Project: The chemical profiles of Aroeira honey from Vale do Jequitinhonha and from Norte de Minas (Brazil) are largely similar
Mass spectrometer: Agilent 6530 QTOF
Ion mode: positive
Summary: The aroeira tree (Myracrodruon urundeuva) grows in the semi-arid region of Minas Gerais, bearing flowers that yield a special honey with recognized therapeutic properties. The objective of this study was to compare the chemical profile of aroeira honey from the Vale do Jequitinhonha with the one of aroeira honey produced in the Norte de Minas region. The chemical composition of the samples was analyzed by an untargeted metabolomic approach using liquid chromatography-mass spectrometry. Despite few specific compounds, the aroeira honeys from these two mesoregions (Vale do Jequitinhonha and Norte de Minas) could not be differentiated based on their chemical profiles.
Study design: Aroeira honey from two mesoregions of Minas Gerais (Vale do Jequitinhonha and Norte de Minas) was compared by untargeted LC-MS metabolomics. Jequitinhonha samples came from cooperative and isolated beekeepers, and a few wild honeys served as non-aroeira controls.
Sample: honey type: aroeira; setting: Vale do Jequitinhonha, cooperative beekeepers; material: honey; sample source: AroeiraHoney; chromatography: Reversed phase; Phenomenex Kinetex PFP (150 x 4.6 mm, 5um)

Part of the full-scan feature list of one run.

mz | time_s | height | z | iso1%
922.010 | 663 | 1.7e4 | - | -
397.134 | 665 | 6.8e3 | 1 | 28
347.114 | 666 | 8.6e3 | 1 | 27
385.142 | 667 | 1.4e4 | 1 | 22
369.138 | 667 | 1.0e4 | 1 | 22
185.109 | 668 | 1.3e4 | 1 | 13
273.162 | 669 | 1.1e4 | 1 | 20
105.065 | 670 | 6.4e3 | - | -
683.322 | 670 | 1.3e4 | 1 | 35
369.128 | 670 | 9.9e3 | - | -
353.152 | 671 | 4.3e4 | 1 | 17
293.124 | 671 | 1.6e4 | 1 | 24
501.183 | 673 | 2.1e4 | 1 | 30
387.158 | 673 | 7.0e3 | 1 | 26
483.172 | 673 | 5.5e3 | 1 | 32
107.069 | 677 | 6.0e3 | - | -
267.057 | 677 | 6.1e3 | - | -
355.168 | 680 | 6.8e4 | 1 | 16
334.102 | 681 | 1.1e4 | - | -
455.177 | 682 | 1.1e4 | 1 | 37
251.017 | 683 | 2.0e4 | 1 | 9
122.062 | 683 | 1.9e4 | - | -
235.039 | 683 | 7.4e3 | - | -
387.159 | 683 | 7.2e3 | - | -
206.014 | 683 | 7.1e3 | - | -
121.065 | 685 | 1.9e5 | - | -
371.081 | 685 | 9.7e4 | 1 | 22
205.018 | 685 | 7.1e4 | 1 | 10
355.104 | 685 | 3.6e4 | 1 | 32
393.064 | 685 | 1.3e4 | 1 | 24
375.148 | 685 | 1.2e4 | 1 | 25
537.142 | 685 | 9.5e3 | 1 | 27
211.035 | 685 | 7.1e3 | - | -
387.055 | 685 | 6.7e3 | 1 | 21
439.055 | 685 | 5.4e3 | - | -
251.024 | 685 | 1.9e4 | 1 | 13
193.121 | 685 | 1.1e4 | 1 | 19
130.066 | 685 | 7.4e3 | - | -
235.046 | 685 | 6.7e3 | 1 | 25
413.268 | 686 | 9.1e3 | - | -
265.098 | 686 | 1.2e4 | 1 | 22
118.066 | 689 | 3.0e5 | 1 | 9
146.061 | 689 | 1.4e5 | 1 | 11
117.058 | 689 | 2.4e4 | - | -
281.176 | 690 | 1.4e4 | 1 | 24
122.097 | 691 | 2.6e4 | 1 | 13
107.074 | 691 | 6.2e3 | - | -
314.140 | 693 | 4.3e4 | 1 | 22
268.134 | 693 | 1.7e4 | 1 | 21
296.131 | 693 | 6.7e3 | 1 | 23
225.022 | 694 | 6.1e3 | - | -
227.060 | 694 | 5.0e4 | 1 | 10
415.165 | 694 | 4.6e4 | 1 | 20
399.187 | 694 | 2.8e4 | 1 | 36
233.077 | 694 | 2.3e4 | 1 | 8
209.049 | 694 | 1.0e4 | 1 | 12
243.032 | 694 | 8.7e3 | 1 | 14
437.146 | 694 | 8.4e3 | 1 | 24
421.172 | 694 | 5.8e3 | 1 | 37
211.092 | 695 | 1.9e4 | - | -
125.096 | 695 | 1.6e4 | 1 | 9
139.007 | 695 | 1.2e4 | 1 | 10
431.138 | 695 | 5.8e3 | - | -
387.192 | 695 | 5.6e3 | 1 | 26
109.102 | 700 | 5.9e3 | 1 | 14
211.066 | 701 | 8.4e3 | - | -
130.123 | 702 | 1.9e4 | 1 | 9
277.134 | 703 | 1.6e4 | 1 | 25
293.130 | 706 | 1.5e4 | 1 | 20
121.052 | 707 | 6.1e3 | - | -
234.062 | 707 | 5.8e3 | - | -
135.045 | 708 | 7.3e4 | 1 | 8
327.072 | 708 | 1.6e4 | 1 | 29
153.055 | 708 | 1.2e4 | - | -
248.001 | 708 | 9.2e3 | 1 | 17
250.040 | 708 | 7.9e3 | - | -
191.002 | 708 | 9.6e4 | 1 | 10
343.050 | 708 | 4.8e4 | 1 | 20
109.065 | 708 | 2.2e4 | 1 | 13
216.051 | 708 | 1.3e4 | - | -
495.097 | 708 | 1.1e4 | 1 | 28
237.007 | 708 | 7.7e3 | - | -
309.132 | 708 | 6.1e3 | - | -
321.124 | 709 | 8.2e3 | 1 | 26
283.085 | 709 | 6.3e3 | 1 | 14
267.120 | 710 | 2.5e4 | 1 | 18
137.060 | 712 | 1.3e4 | 1 | 14
345.153 | 712 | 1.3e4 | 1 | 17
107.074 | 712 | 5.9e3 | - | -
106.066 | 715 | 6.8e3 | - | -
265.144 | 717 | 7.2e3 | - | -
309.132 | 718 | 7.0e3 | - | -
315.152 | 718 | 5.4e3 | - | -
347.121 | 718 | 8.0e3 | - | -
323.140 | 719 | 7.2e4 | 1 | 20
178.087 | 719 | 1.5e4 | 1 | 13
277.135 | 719 | 1.3e4 | 1 | 23
132.081 | 719 | 1.1e4 | - | -
305.130 | 719 | 8.5e3 | 1 | 23
375.200 | 719 | 8.3e3 | - | -
